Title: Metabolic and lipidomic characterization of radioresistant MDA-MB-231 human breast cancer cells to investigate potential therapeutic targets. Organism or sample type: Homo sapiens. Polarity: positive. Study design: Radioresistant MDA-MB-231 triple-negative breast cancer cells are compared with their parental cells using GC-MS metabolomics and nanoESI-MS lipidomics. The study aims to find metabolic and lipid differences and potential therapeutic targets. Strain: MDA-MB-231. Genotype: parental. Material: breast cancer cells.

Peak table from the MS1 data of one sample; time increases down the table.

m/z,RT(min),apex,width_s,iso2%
707.5,1.34,1.5e4,6,-
768.5,1.35,2.6e4,5,-
774.7,1.35,2.5e4,3,-
576.4,1.35,2.3e4,11,-
814.9,1.35,2.2e4,7,-
805.6,1.35,1.8e4,7,-
1008.7,1.35,1.7e4,2,-
613.2,1.35,1.6e4,3,-
597.3,1.35,1.6e4,5,-
598.5,1.35,1.6e4,5,-
824.1,1.35,1.5e4,10,-
580.7,1.35,1.4e4,4,-
818.0,1.35,3.0e4,7,-
785.4,1.35,3.0e4,8,-
796.4,1.35,1.9e4,14,-
480.6,1.35,1.6e4,9,-
640.0,1.35,1.6e4,5,-
564.2,1.35,2.5e4,4,-
820.6,1.35,2.5e4,3,-
824.6,1.35,1.9e4,4,-
896.8,1.35,1.7e4,4,-
796.9,1.35,1.6e4,1,-
625.3,1.35,1.7e4,2,-
632.1,1.35,1.4e4,1,-
720.1,1.35,2.6e4,4,-
508.7,1.35,2.2e4,8,-
835.3,1.35,1.8e4,3,-
615.3,1.35,1.6e4,5,-
685.1,1.35,1.6e4,8,-
1169.2,1.35,1.5e4,6,-
641.1,1.35,1.4e4,1,-
592.7,1.36,2.2e4,1,-
718.5,1.36,2.1e4,3,-
703.5,1.36,2.1e4,6,-
815.3,1.36,2.0e4,3,-
579.7,1.36,1.9e4,6,-
504.6,1.36,1.9e4,7,-
791.0,1.36,1.7e4,5,-
694.1,1.36,1.6e4,3,-
592.6,1.36,2.7e4,11,-
